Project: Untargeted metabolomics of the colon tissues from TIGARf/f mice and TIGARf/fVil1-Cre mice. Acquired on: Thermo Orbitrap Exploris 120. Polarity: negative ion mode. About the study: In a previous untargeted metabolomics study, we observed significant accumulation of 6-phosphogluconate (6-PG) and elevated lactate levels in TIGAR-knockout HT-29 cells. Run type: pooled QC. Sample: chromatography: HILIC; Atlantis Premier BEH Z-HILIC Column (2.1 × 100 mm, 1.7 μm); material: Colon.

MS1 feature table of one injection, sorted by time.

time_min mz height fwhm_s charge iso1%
0.36 411.251 1.3e6 1 - -
0.36 301.111 1.1e6 1 - -
0.36 769.503 9.4e5 1 - -
0.37 656.501 4.1e6 2 1 38
0.37 678.485 3.9e6 1 - -
0.37 627.499 3.0e6 2 - -
0.37 654.485 2.6e6 2 - -
0.37 739.588 2.3e6 1 - -
0.37 441.301 2.0e6 2 - -
0.37 533.385 2.0e6 2 - -
0.37 695.452 1.9e6 1 - -
0.37 631.471 1.7e6 2 - -
0.37 433.012 1.4e6 1 - -
0.37 531.333 1.3e6 2 - -
0.37 503.374 1.3e6 1 - -
0.37 702.485 1.3e6 2 - -
0.37 297.280 1.2e6 1 - -
0.37 433.215 1.1e6 2 - -
0.37 445.332 1.0e6 1 - -
0.37 375.024 9.2e5 1 - -
0.37 211.134 3.6e6 2 - -
0.37 629.455 1.6e6 4 - -
0.37 585.487 1.3e6 2 - -
0.37 493.309 1.2e6 1 - -
0.37 475.342 1.1e6 2 - -
0.37 212.075 1.0e6 3 - -
0.37 416.241 1.0e6 2 - -
0.38 203.082 4.5e6 4 - -
0.38 482.287 3.8e6 3 1 40
0.38 385.235 3.7e6 5 - -
0.38 293.179 3.6e6 3 - -
0.38 387.251 2.1e6 2 - -
0.38 293.248 1.9e6 2 - -
0.38 395.243 1.8e6 2 - -
0.38 412.210 1.6e6 2 - -
0.38 431.032 1.3e6 2 - -
0.38 249.150 4.4e6 3 - -
0.38 315.058 4.1e6 2 - -
0.38 339.290 3.3e6 2 - -
0.38 353.305 2.1e6 2 - -
0.38 484.302 2.1e6 4 - -
0.38 355.285 1.5e6 2 - -
0.38 361.235 4.6e6 5 - -
0.38 298.046 4.2e6 3 - -
0.38 310.283 4.1e6 3 - -
0.38 341.269 3.9e6 2 - -
0.38 157.024 2.6e6 1 - -
0.38 229.196 2.5e6 3 - -
0.38 375.042 2.3e6 4 - -
0.38 459.348 2.3e6 5 - -
0.38 257.227 1.9e6 3 - -
0.38 341.305 1.6e6 4 - -
0.38 75.809 1.4e6 2 - -
0.38 337.108 1.4e6 2 - -
0.39 237.150 4.4e6 2 - -
0.39 269.249 3.7e6 3 - -
0.39 295.264 4.5e6 3 - -
0.39 299.202 3.2e6 2 - -
0.39 607.471 2.2e6 4 - -
0.39 70.312 1.6e6 3 - -
0.39 205.196 1.5e6 3 - -
0.39 979.480 1.5e6 1 - -
0.40 313.275 3.2e6 3 - -
0.40 343.227 3.1e6 3 - -
0.40 275.202 2.0e6 2 - -
0.40 606.914 2.0e6 2 - -
0.40 254.225 1.6e6 2 - -
0.40 360.109 1.4e6 2 - -
0.40 581.455 1.3e6 3 - -
0.40 312.172 4.7e6 3 - -
0.40 291.037 4.5e6 1 - -
0.40 347.259 3.0e6 2 - -
0.40 533.348 2.4e6 2 - -
0.40 323.259 2.3e6 3 - -
0.40 317.212 1.8e6 4 - -
0.40 235.170 1.7e6 6 - -
0.40 193.087 1.7e6 2 - -
0.41 291.197 4.1e6 3 - -
0.41 166.040 3.5e6 2 - -
0.41 249.186 3.3e6 3 - -
0.41 386.237 2.9e6 5 - -
0.41 167.038 2.8e6 1 - -
0.41 557.457 2.8e6 3 - -
0.41 816.576 2.7e6 7 - -
0.41 345.243 2.4e6 3 - -
0.41 409.236 1.5e6 2 - -
0.41 237.186 4.8e6 2 - -
0.41 300.026 4.1e6 2 - -
0.41 239.202 3.7e6 3 - -
0.41 615.390 3.5e6 2 - -
0.41 388.252 3.3e6 3 - -
0.41 362.236 2.7e6 4 - -
0.41 149.061 2.6e6 2 - -
0.41 337.237 2.5e6 4 - -
0.41 434.237 2.0e6 2 - -
0.41 605.455 1.9e6 1 - -
0.41 435.288 1.4e6 2 - -
0.42 287.165 4.0e6 2 - -
0.42 461.363 2.5e6 3 - -
0.42 407.256 1.8e6 4 - -
